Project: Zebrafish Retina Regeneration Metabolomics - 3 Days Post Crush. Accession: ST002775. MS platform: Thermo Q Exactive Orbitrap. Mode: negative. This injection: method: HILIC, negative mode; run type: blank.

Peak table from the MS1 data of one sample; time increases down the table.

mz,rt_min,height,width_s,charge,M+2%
151.995,8.51,4.7e4,25,-,-
172.022,8.51,2.3e4,8,-,-
275.930,8.53,1.1e5,98,-,-
101.980,8.53,8.5e4,18,-,-
201.906,8.53,6.4e4,18,-,-
316.948,8.53,3.3e4,17,-,-
154.927,8.53,3.0e4,22,-,-
183.934,8.53,2.6e4,20,-,-
390.882,8.53,2.2e4,16,-,-
357.933,8.54,3.2e4,18,-,-
402.860,8.54,3.1e4,16,-,-
342.871,8.54,3.0e4,34,-,-
306.823,8.54,2.0e4,12,-,-
162.954,8.56,8.3e4,127,-,-
436.887,8.56,2.9e4,18,-,-
393.899,8.56,2.8e4,15,-,-
162.998,8.56,2.6e4,26,-,-
284.916,8.56,2.2e4,6,-,-
119.946,8.58,8.9e4,25,-,-
353.004,8.58,3.1e4,15,-,-
121.943,8.58,3.1e4,20,-,-
205.947,8.58,2.0e4,8,-,-
89.924,8.60,3.7e4,133,-,-
194.910,8.60,3.1e4,15,-,-
314.931,8.63,7.1e4,58,-,-
213.908,8.63,2.7e4,7,-,-
208.945,8.63,2.5e4,17,-,-
404.105,8.63,2.4e4,18,-,-
134.949,8.65,5.1e4,28,-,-
335.848,8.65,4.5e4,93,-,-
116.971,8.65,3.0e4,10,-,-
208.984,8.65,3.0e4,15,-,-
173.003,8.65,2.9e4,9,-,-
252.884,8.65,2.2e4,7,-,-
302.908,8.66,4.5e4,30,-,-
178.972,8.66,4.4e4,24,-,-
473.282,8.66,2.9e4,10,-,-
298.937,8.66,2.8e4,6,-,-
254.882,8.66,2.3e4,7,-,-
132.952,8.68,1.3e5,113,-,-
378.889,8.68,9.5e4,99,-,-
268.901,8.68,7.3e4,76,-,-
270.898,8.68,2.9e4,26,-,-
348.875,8.68,2.8e4,10,-,-
142.990,8.68,2.4e4,14,-,-
181.986,8.68,2.3e4,9,-,-
287.912,8.70,1.1e5,76,-,-
366.886,8.70,7.4e4,18,-,-
289.908,8.70,4.5e4,107,-,-
250.981,8.70,3.4e4,47,-,-
337.948,8.70,3.2e4,18,-,-
120.056,8.70,3.1e4,61,-,-
238.912,8.70,2.8e4,9,-,-
360.879,8.72,1.1e5,99,-,-
158.892,8.72,4.0e4,31,-,-
252.924,8.72,3.9e4,22,-,-
162.086,8.72,3.8e4,265,-,-
460.838,8.72,3.0e4,42,-,-
136.039,8.72,3.0e4,51,-,-
279.930,8.73,1.4e5,67,1,-
293.891,8.73,1.1e5,18,-,-
420.846,8.73,8.6e4,74,1,-
256.961,8.73,6.3e4,15,-,-
400.871,8.73,4.7e4,87,-,-
290.905,8.73,3.8e4,16,-,-
257.877,8.73,3.2e4,55,-,-
161.967,8.73,3.0e4,15,-,-
201.957,8.73,2.7e4,12,-,-
188.951,8.73,2.5e4,9,-,-
381.879,8.73,2.4e4,10,-,-
219.962,8.75,1.2e5,110,-,-
212.927,8.75,9.0e4,17,-,-
429.846,8.75,8.5e4,54,-,-
294.888,8.75,7.4e4,17,-,-
294.982,8.75,6.5e4,206,-,-
316.847,8.75,6.2e4,73,-,-
399.889,8.75,5.6e4,89,-,-
314.894,8.75,4.5e4,9,-,-
448.846,8.75,4.1e4,14,-,-
297.940,8.75,3.9e4,47,-,-
334.938,8.75,3.9e4,68,-,-
498.823,8.75,3.4e4,13,-,-
254.948,8.75,3.1e4,27,-,-
294.179,8.75,2.7e4,28,-,-
290.906,8.75,2.5e4,8,-,-
349.874,8.75,2.3e4,9,-,-
318.848,8.77,8.2e4,77,-,-
399.835,8.77,7.3e4,62,-,-
430.835,8.77,6.5e4,17,-,-
194.900,8.77,5.3e4,24,-,-
339.868,8.77,4.0e4,49,-,-
194.909,8.77,4.0e4,18,-,-
308.099,8.77,3.4e4,57,-,-
293.945,8.77,3.1e4,12,-,-
220.178,8.77,3.1e4,19,-,-
334.850,8.77,2.7e4,20,-,-
353.857,8.77,2.6e4,15,-,-
124.039,8.77,2.6e4,9,-,-
197.014,8.77,2.3e4,8,-,-
187.133,8.77,2.2e4,7,-,-
351.860,8.79,1.2e5,75,-,-
428.838,8.79,9.6e4,47,-,-
391.908,8.79,8.0e4,28,-,-
211.931,8.79,7.8e4,70,-,-
230.986,8.79,6.7e4,209,-,-
144.998,8.79,6.3e4,27,-,-
158.987,8.79,3.9e4,187,-,-
176.894,8.79,3.7e4,112,-,-
336.951,8.79,3.2e4,16,-,-
141.055,8.80,3.8e4,94,-,-
480.930,8.80,3.5e4,36,-,-
213.149,8.80,2.9e4,43,-,-
240.932,8.82,8.8e4,24,-,-
308.920,8.82,4.1e4,21,-,-
317.849,8.82,3.6e4,35,-,-
210.938,8.82,3.5e4,42,-,-
173.003,8.82,3.0e4,22,-,-
220.967,8.82,2.9e4,23,-,-
240.981,8.84,7.4e4,23,-,-
202.948,8.84,3.6e4,27,-,-
314.848,8.84,3.5e4,73,-,-
435.856,8.84,3.1e4,27,-,-
300.900,8.84,2.9e4,16,-,-
340.993,8.86,5.9e4,38,-,-
125.034,8.86,3.1e4,174,-,-
272.932,8.86,3.0e4,14,-,-
129.003,8.86,2.5e4,13,-,-
382.915,8.86,2.4e4,4,-,-
196.903,8.87,1.3e5,19,-,-
214.859,8.87,3.9e4,81,-,-
142.990,8.87,2.2e4,6,-,-
256.880,8.89,7.9e4,132,-,-
130.982,8.89,7.3e4,18,-,-
195.913,8.89,3.0e4,22,-,-
226.966,8.91,4.2e4,17,-,-
215.876,8.91,4.1e4,23,-,-
274.883,8.91,3.9e4,14,-,-
100.932,8.91,3.8e4,121,-,-
442.974,8.91,3.7e4,58,-,-
179.071,8.91,2.2e4,13,-,-
136.014,8.91,2.0e4,9,-,-
428.958,8.93,1.3e5,28,-,-
196.904,8.93,1.2e5,45,-,-
315.848,8.93,5.9e4,74,-,-
114.988,8.93,4.1e4,24,-,-
131.035,8.93,2.5e4,14,-,-
236.870,8.94,1.1e5,92,-,-
146.922,8.94,8.5e4,20,-,-
312.850,8.94,5.5e4,76,-,-
90.922,8.94,3.2e4,25,-,-
463.893,8.94,3.2e4,19,-,-
320.850,8.96,3.6e4,47,-,-
183.934,8.96,3.4e4,58,-,-
256.961,8.96,3.3e4,10,-,-
198.896,8.96,3.2e4,8,-,-
441.912,8.96,2.9e4,10,-,-
104.953,8.96,2.5e4,10,-,-
218.852,8.96,2.1e4,9,-,-
270.889,8.98,1.1e5,73,-,-
173.997,8.98,3.7e4,19,-,-
340.796,8.98,3.1e4,14,-,-
120.019,8.98,2.8e4,163,-,-
276.874,9.00,5.3e4,18,-,-
254.997,9.00,4.5e4,38,-,-
315.938,9.00,3.8e4,93,-,-
208.945,9.00,2.9e4,16,-,-
253.886,9.00,2.7e4,14,-,-
361.974,9.01,5.4e4,26,-,-
136.891,9.01,2.9e4,12,-,-
157.011,9.01,2.6e4,20,-,-
132.056,9.01,2.3e4,13,-,-
243.909,9.03,4.6e4,129,-,-
85.003,9.05,8.3e4,245,-,-
78.918,9.05,3.5e4,203,-,-
356.935,9.05,2.9e4,15,-,-
295.920,9.07,2.9e4,9,-,-
172.022,9.07,2.6e4,12,-,-
143.980,9.08,2.9e4,23,-,-
611.145,9.10,6.9e4,20,-,-
156.943,9.10,3.0e4,23,-,-
239.871,9.12,1.2e5,74,-,-
108.923,9.12,5.5e4,125,-,-
134.024,9.12,2.6e4,16,-,-
151.995,9.12,2.3e4,6,-,-
212.927,9.14,8.5e4,13,-,-
107.925,9.14,6.1e4,154,-,-
88.987,9.14,5.2e4,204,-,-
249.149,9.14,2.6e4,7,-,-
125.023,9.15,3.2e4,31,-,-
252.924,9.15,2.8e4,18,-,-
357.907,9.15,2.8e4,15,-,-
358.904,9.15,2.3e4,10,-,-
352.857,9.17,1.1e5,71,-,-
194.910,9.17,5.1e4,14,-,-
348.866,9.17,5.0e4,76,-,-
261.966,9.17,3.6e4,27,-,-
294.179,9.17,3.0e4,34,-,-
208.984,9.17,3.0e4,17,-,-
236.979,9.17,2.9e4,79,-,-
429.838,9.17,2.9e4,25,-,-
336.951,9.17,2.4e4,10,-,-
125.034,9.17,2.3e4,4,-,-
392.907,9.17,2.2e4,8,-,-
314.930,9.19,6.2e4,9,-,-
305.069,9.19,3.3e4,9,-,-
100.967,9.19,2.8e4,14,-,-
633.127,9.19,2.3e4,16,-,-
132.056,9.19,2.3e4,10,-,-
161.045,9.19,2.3e4,8,-,-
282.922,9.19,2.3e4,4,-,-
217.016,9.19,2.2e4,16,-,-
372.865,9.21,7.2e4,43,-,-
140.011,9.21,6.6e4,124,-,-
201.025,9.21,6.3e4,38,-,-
134.949,9.21,5.5e4,47,-,-
178.972,9.21,4.8e4,46,-,-
136.935,9.21,3.6e4,102,-,-
448.846,9.21,3.4e4,13,-,-
291.894,9.21,3.3e4,85,-,-
270.898,9.21,3.1e4,25,-,-
136.039,9.21,2.9e4,13,-,-
177.948,9.21,2.4e4,10,-,-
212.927,9.22,8.9e4,23,-,-
371.868,9.22,8.9e4,43,-,-
411.835,9.22,5.4e4,71,-,-
421.845,9.22,3.4e4,10,-,-
508.812,9.22,3.2e4,12,-,-
238.912,9.22,3.1e4,14,-,-
297.940,9.22,2.7e4,17,-,-
404.105,9.22,2.2e4,10,-,-
346.879,9.24,4.0e4,42,-,-
370.923,9.24,3.6e4,17,-,-
180.989,9.26,7.3e4,176,-,-
353.865,9.26,5.5e4,82,-,-
126.018,9.26,4.2e4,159,-,-
334.873,9.26,3.1e4,21,-,-
124.003,9.28,6.4e4,192,-,-
162.934,9.28,6.2e4,128,-,-
127.048,9.29,2.5e4,17,-,-
172.022,9.29,2.5e4,10,-,-
118.029,9.29,2.3e4,21,-,-
106.927,9.31,1.3e5,159,-,-
147.029,9.31,3.8e4,243,-,-
155.946,9.31,3.8e4,75,-,-
434.861,9.33,3.2e4,8,-,-
407.915,9.33,3.0e4,8,-,-
322.894,9.33,2.2e4,7,-,-
146.922,9.35,4.8e4,17,-,-
317.849,9.35,2.7e4,7,-,-
498.823,9.35,2.6e4,23,-,-
142.040,9.35,2.2e4,7,-,-
161.045,9.36,2.6e4,6,-,-
164.888,9.36,2.5e4,9,-,-
215.004,9.36,2.2e4,21,-,-
262.976,9.38,6.1e4,102,-,-
84.989,9.38,3.9e4,80,-,-
276.887,9.38,3.5e4,113,-,-
143.980,9.38,3.0e4,6,-,-
104.953,9.38,2.4e4,15,-,-
232.944,9.38,2.4e4,16,-,-
314.930,9.40,5.8e4,25,-,-
161.893,9.40,4.9e4,163,-,-
164.949,9.40,4.0e4,49,-,-
250.981,9.40,3.7e4,43,-,-
123.055,9.40,3.1e4,18,-,-
357.933,9.40,3.0e4,14,-,-
139.014,9.40,2.4e4,8,-,-
289.945,9.42,1.1e5,58,-,-
146.922,9.42,4.2e4,21,-,-
161.967,9.42,3.7e4,49,-,-
338.962,9.42,2.7e4,5,-,-
349.863,9.42,2.6e4,22,-,-
240.945,9.43,1.3e5,102,-,-
460.838,9.43,3.1e4,44,-,-
446.877,9.43,2.9e4,12,-,-
407.915,9.43,2.2e4,6,-,-
94.003,9.45,8.4e4,287,-,-
377.086,9.45,5.8e4,69,-,-
357.884,9.45,3.1e4,50,-,-
100.967,9.45,3.0e4,12,-,-
146.053,9.47,2.7e4,16,-,-
448.846,9.47,2.6e4,23,-,-
151.995,9.47,2.5e4,13,-,-
159.893,9.48,6.7e4,73,-,-
194.910,9.48,3.7e4,13,-,-
356.935,9.48,3.1e4,36,-,-
143.980,9.48,2.3e4,8,-,-
112.986,9.50,2.2e4,15,-,-
165.040,9.52,2.9e4,39,-,-
322.894,9.52,2.4e4,8,-,-
149.002,9.52,2.3e4,7,-,-
85.028,9.52,2.3e4,7,-,-
254.961,9.54,3.5e4,59,-,-
320.850,9.54,3.2e4,5,-,-
109.998,9.54,3.0e4,9,-,-
213.908,9.54,2.3e4,7,-,-
197.901,9.55,6.3e4,43,-,-
134.949,9.55,5.1e4,6,-,-
241.940,9.55,3.3e4,15,-,-
317.941,9.55,3.1e4,45,-,-
413.929,9.55,2.2e4,7,-,-
314.931,9.57,6.7e4,21,-,-
208.945,9.57,2.9e4,38,-,-
252.931,9.57,2.7e4,17,-,-
142.990,9.57,2.5e4,10,-,-
338.962,9.57,2.5e4,6,-,-
114.989,9.59,3.1e4,82,-,-
275.895,9.61,2.7e4,30,-,-
100.967,9.61,2.6e4,7,-,-
128.017,9.61,2.4e4,8,-,-
370.923,9.62,3.6e4,21,-,-
157.011,9.62,2.7e4,12,-,-
270.898,9.62,2.6e4,9,-,-
162.892,9.64,1.0e5,166,-,-
212.927,9.64,9.2e4,7,-,-
320.062,9.64,5.6e4,133,-,-
344.979,9.64,4.8e4,172,-,-
374.894,9.64,4.2e4,37,-,-
119.961,9.64,4.0e4,173,-,-
293.945,9.64,3.9e4,54,-,-
90.922,9.64,2.9e4,9,-,-
315.938,9.66,4.2e4,5,-,-
382.915,9.66,4.1e4,54,-,-
156.943,9.66,4.1e4,25,-,-
310.956,9.66,4.0e4,51,-,-
170.089,9.66,3.8e4,121,-,-
139.003,9.66,2.9e4,18,-,-
434.861,9.66,2.8e4,8,-,-
322.948,9.66,2.4e4,19,-,-
99.924,9.68,1.3e5,101,-,-
119.024,9.68,1.1e5,316,-,-
162.981,9.68,1.1e5,194,-,-
239.945,9.68,1.0e5,59,-,-
158.992,9.68,8.4e4,42,-,-
317.922,9.68,8.3e4,22,-,-
175.952,9.68,7.0e4,60,-,-
259.963,9.68,5.1e4,22,-,-
256.961,9.68,4.0e4,26,-,-
290.905,9.68,3.9e4,51,-,-
100.967,9.68,2.9e4,10,-,-
312.906,9.68,2.9e4,8,-,-
292.972,9.68,2.8e4,14,-,-
144.019,9.68,2.7e4,58,-,-
277.882,9.68,2.4e4,13,-,-
178.944,9.69,1.1e5,26,-,-
236.916,9.69,1.1e5,24,-,-
122.968,9.69,9.3e4,28,-,-
159.893,9.69,6.1e4,10,-,-
134.949,9.69,5.8e4,8,-,-
198.897,9.69,5.5e4,25,-,-
119.923,9.69,5.4e4,62,-,-
99.970,9.69,5.3e4,28,-,-
211.930,9.69,4.8e4,7,-,-
158.892,9.69,4.3e4,134,-,-
261.966,9.69,3.9e4,17,-,-
140.024,9.69,3.9e4,149,-,-
314.894,9.69,3.7e4,37,-,-
213.149,9.69,3.6e4,40,-,-
370.950,9.69,3.1e4,38,-,-
121.943,9.69,3.0e4,9,-,-
473.283,9.69,2.8e4,46,-,-
282.922,9.69,2.8e4,22,-,-
141.018,9.69,2.4e4,8,-,-
206.988,9.69,2.3e4,12,-,-
288.948,9.71,5.7e4,106,-,-
276.992,9.71,4.3e4,54,-,-
180.940,9.71,3.5e4,14,-,-
120.019,9.71,3.4e4,117,-,-
349.863,9.71,3.3e4,18,-,-
392.906,9.71,3.2e4,15,-,-
142.019,9.71,2.7e4,10,-,-
317.849,9.71,2.4e4,13,-,-
178.972,9.73,4.1e4,12,-,-
109.998,9.73,2.8e4,12,-,-
336.951,9.73,2.4e4,5,-,-
337.948,9.75,4.0e4,53,-,-
257.876,9.75,3.2e4,22,-,-
238.949,9.75,2.9e4,5,-,-
148.938,9.75,2.4e4,18,-,-
134.949,9.76,4.4e4,12,-,-
167.065,9.76,3.0e4,136,-,-
142.040,9.76,2.6e4,22,-,-
146.922,9.80,3.1e4,12,-,-
394.854,9.80,2.4e4,9,-,-
124.039,9.80,2.2e4,7,-,-
216.007,9.83,3.5e4,54,-,-
178.944,9.83,3.0e4,7,-,-
179.071,9.83,2.4e4,10,-,-
134.024,9.83,2.3e4,7,-,-
406.901,9.83,2.2e4,13,-,-
250.981,9.85,2.5e4,5,-,-
204.903,9.85,2.1e4,7,-,-
242.943,9.87,6.8e4,14,-,-
256.910,9.87,6.0e4,48,-,-
318.930,9.87,3.0e4,5,-,-
351.916,9.89,4.7e4,43,-,-
193.086,9.89,2.4e4,8,-,-
159.893,9.90,6.1e4,6,-,-
324.898,9.90,4.3e4,64,-,-
324.947,9.90,3.9e4,32,-,-
